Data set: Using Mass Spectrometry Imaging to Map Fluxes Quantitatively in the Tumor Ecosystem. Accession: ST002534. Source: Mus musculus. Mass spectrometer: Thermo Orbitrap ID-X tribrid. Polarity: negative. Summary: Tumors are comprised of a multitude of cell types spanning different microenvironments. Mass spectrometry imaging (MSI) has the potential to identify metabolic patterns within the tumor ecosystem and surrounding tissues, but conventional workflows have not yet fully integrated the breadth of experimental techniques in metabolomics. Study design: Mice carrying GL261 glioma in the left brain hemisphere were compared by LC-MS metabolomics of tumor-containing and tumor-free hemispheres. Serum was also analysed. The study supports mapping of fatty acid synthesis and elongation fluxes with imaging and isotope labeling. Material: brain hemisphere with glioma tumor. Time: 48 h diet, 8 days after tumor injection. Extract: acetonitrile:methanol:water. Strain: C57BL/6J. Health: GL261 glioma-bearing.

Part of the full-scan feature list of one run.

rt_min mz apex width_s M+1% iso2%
12.91 166.957 4.8e3 14 - -
12.91 121.041 4.2e3 166 - -
12.91 96.970 3.8e3 41 - -
12.91 87.004 3.1e3 14 - -
12.91 162.982 2.6e3 84 - -
12.91 396.861 2.4e3 45 - -
12.91 82.030 2.2e3 31 - -
12.91 116.035 2.0e3 47 - -
12.95 83.025 7.0e3 18 - -
12.95 88.040 6.4e3 31 - -
12.95 172.958 3.7e3 23 - -
12.95 75.009 3.3e3 37 - -
12.95 129.056 1.8e3 91 - -
12.98 394.884 2.0e4 22 - -
12.98 592.830 5.6e3 16 - -
12.98 173.496 5.3e3 86 - -
12.98 122.967 4.1e3 14 - -
12.98 494.844 2.9e3 12 - -
12.98 116.072 2.4e3 14 - -
12.98 196.867 2.0e3 43 - -
13.01 92.035 3.0e4 61 - -
13.01 144.975 2.2e4 12 - -
13.01 416.867 1.4e4 12 - -
13.01 188.939 1.0e4 8 - -
13.01 162.959 8.1e3 14 - -
13.01 91.031 5.7e3 10 - -
13.01 237.125 4.2e3 117 - -
13.01 516.827 3.3e3 8 - -
13.01 278.887 3.2e3 27 - -
13.01 636.795 3.1e3 8 - -
13.01 127.897 2.7e3 70 - -
13.01 114.936 2.4e3 55 - -
13.01 111.020 2.3e3 80 - -
13.04 123.902 1.7e4 199 - -
13.04 89.024 1.2e4 29 - -
13.04 324.885 1.2e4 27 - -
13.04 438.849 7.8e3 10 - -
13.04 293.176 6.8e3 193 - -
13.04 460.831 5.9e3 8 - -
13.04 87.009 5.8e3 47 - -
13.04 75.962 5.0e3 21 - -
13.04 85.030 4.4e3 39 - -
13.04 302.903 3.9e3 19 - -
13.04 403.849 3.3e3 10 - -
13.04 402.862 2.1e3 14 - -
13.04 566.794 2.0e3 10 - -
13.08 236.931 1.4e4 33 - -
13.08 100.984 1.2e4 8 - -
13.08 364.878 1.2e4 25 - -
13.08 298.906 1.1e4 21 - -
13.08 430.849 1.1e4 17 - -
13.08 184.968 1.0e4 10 - -
13.08 196.935 9.1e3 14 - -
13.08 399.849 5.2e3 8 - -
13.08 130.087 4.1e3 14 - -
13.08 84.991 4.1e3 10 - -
13.08 99.020 4.0e3 68 - -
13.08 388.858 3.9e3 10 - -
13.08 544.813 2.9e3 10 - -
13.08 335.876 2.8e3 10 - -
13.08 366.863 2.3e3 8 - -
13.08 124.040 2.1e3 19 - -
13.08 419.845 2.1e3 8 - -
13.08 456.832 1.8e3 12 - -
13.11 164.978 1.1e4 6 - -
13.11 99.006 8.6e3 8 - -
13.11 536.814 7.1e3 19 - -
13.11 340.881 6.9e3 15 - -
13.11 107.934 6.3e3 15 - -
13.11 470.842 5.8e3 19 - -
13.11 346.867 5.2e3 10 - -
13.11 452.831 4.0e3 17 - -
13.11 558.794 2.6e3 10 - -
13.11 642.773 2.5e3 15 - -
13.11 278.900 2.4e3 33 - -
13.11 287.899 2.2e3 21 - -
13.11 505.814 2.2e3 10 - -
13.14 184.968 3.0e4 6 - -
13.14 373.867 1.0e4 15 - -
13.14 393.864 9.9e3 14 - -
13.14 426.849 8.5e3 19 - -
13.14 140.978 7.3e3 8 - -
13.14 280.921 7.0e3 31 - -
13.14 320.886 5.3e3 23 - -
13.14 479.831 4.6e3 17 - -
13.14 256.918 4.4e3 35 - -
13.14 468.842 3.8e3 12 - -
13.14 521.825 3.4e3 17 - -
13.14 142.996 3.0e3 8 - -
13.14 348.386 2.5e3 13 - -
13.17 96.988 1.3e4 8 - -
13.17 612.794 8.3e3 17 - -
13.17 190.955 6.8e3 12 - -
13.17 484.849 3.6e3 15 - -
13.17 85.029 2.9e3 8 - -
13.17 256.960 2.1e3 33 - -
13.21 122.966 2.9e4 8 7 7
13.21 144.973 2.7e4 11 13 9
13.21 150.962 2.2e4 8 - -
13.21 163.994 6.7e3 10 - -
13.21 228.926 5.4e3 13 - -
13.21 98.022 5.0e3 8 - -
13.21 334.887 3.0e3 15 - -
13.21 268.918 2.5e3 13 - -
13.21 181.009 2.3e3 10 - -
13.21 258.909 2.3e3 17 - -
13.21 91.040 2.3e3 10 - -
13.21 171.960 2.1e3 8 - -
13.24 122.966 2.7e4 19 7 7
13.24 272.922 2.3e4 17 - -
13.24 440.861 2.1e4 17 - -
13.24 84.991 1.8e4 21 - -
13.24 270.943 1.0e4 15 - -
13.24 294.898 7.9e3 10 - -
13.24 182.989 6.7e3 21 - -
13.24 268.920 5.9e3 8 - -
13.24 142.996 4.8e3 15 - -
13.24 128.980 3.7e3 23 - -
13.24 294.896 3.6e3 12 - -
13.24 264.926 3.5e3 31 - -
13.24 446.845 3.4e3 19 - -
13.24 718.765 3.2e3 11 - -
13.24 356.903 3.1e3 19 - -
13.24 314.900 3.0e3 19 - -
13.24 100.002 2.9e3 19 - -
13.24 250.940 2.9e3 13 - -
13.24 99.043 2.8e3 21 - -
13.24 228.958 2.5e3 21 - -
13.27 347.886 3.4e4 17 5 -
13.27 367.882 2.6e4 11 9 -
13.27 99.006 2.2e4 19 - -
13.27 204.971 2.1e4 15 - -
13.27 190.955 1.6e4 11 - -
13.27 506.832 1.4e4 17 - -
13.27 218.921 1.4e4 27 - -
13.27 202.952 1.3e4 13 - -
13.27 612.799 1.1e4 11 - -
13.27 256.927 9.1e3 15 - -
13.27 310.935 7.0e3 17 - -
13.27 95.980 6.2e3 8 - -
13.27 203.987 6.2e3 17 - -
13.27 269.959 5.9e3 13 - -
13.27 138.999 5.4e3 12 - -
13.27 546.824 5.2e3 17 - -
13.27 296.919 4.9e3 15 - -
13.27 278.942 4.8e3 27 - -
13.27 824.717 4.7e3 13 - -
13.27 824.730 4.6e3 15 - -
13.27 376.906 4.2e3 17 - -
13.27 718.755 3.8e3 12 - -
13.27 416.899 3.5e3 13 - -
13.27 166.994 3.1e3 17 - -
13.27 143.032 2.9e3 21 - -
13.27 206.950 2.8e3 17 - -
13.27 168.973 2.7e3 23 - -
13.27 579.809 2.7e3 10 - -
13.27 362.891 2.6e3 11 - -
13.27 244.963 2.6e3 15 - -
13.27 309.951 2.1e3 11 - -
13.27 242.944 2.0e3 27 - -
13.27 198.943 1.9e3 31 - -
13.27 368.383 1.9e3 13 - -
13.27 230.947 1.8e3 15 - -
13.30 98.023 6.2e3 15 - -
13.30 393.864 5.5e3 12 - -
13.30 173.494 5.3e3 29 - -
13.30 479.834 2.8e3 8 - -
13.33 188.936 3.2e4 8 - -
13.33 160.948 5.1e3 14 - -
13.33 182.931 3.9e3 10 - -
13.33 642.781 2.1e3 19 - -
13.37 204.913 1.3e4 8 - -
13.37 430.851 4.1e3 8 - -
13.40 416.842 1.5e4 10 - -
13.40 138.941 1.2e4 8 - -
13.40 355.873 6.5e3 8 - -
13.40 408.855 6.3e3 8 - -
13.40 375.870 5.3e3 6 - -
13.40 125.900 4.8e3 60 - -
13.40 456.835 4.1e3 8 - -
13.40 522.809 3.2e3 8 - -
13.40 434.837 2.5e3 8 - -
13.40 146.966 2.4e3 27 - -
13.40 628.773 2.3e3 6 - -
13.43 244.906 3.9e4 10 - -
13.43 310.878 1.9e4 10 - -
13.43 350.870 1.6e4 10 - -
13.43 72.970 1.3e4 8 - -
13.43 95.980 8.2e3 25 - -
13.43 83.025 6.6e3 27 - -
13.43 107.934 6.6e3 25 - -
13.43 116.958 5.8e3 8 - -
13.43 118.957 5.6e3 8 - -
13.43 180.952 5.3e3 8 - -
13.43 162.947 4.7e3 8 - -
13.43 284.899 3.0e3 8 - -
13.46 91.021 2.0e4 8 - -
13.46 178.934 1.7e4 12 - -
13.46 366.844 1.0e4 8 - -
13.46 274.887 9.6e3 12 - -
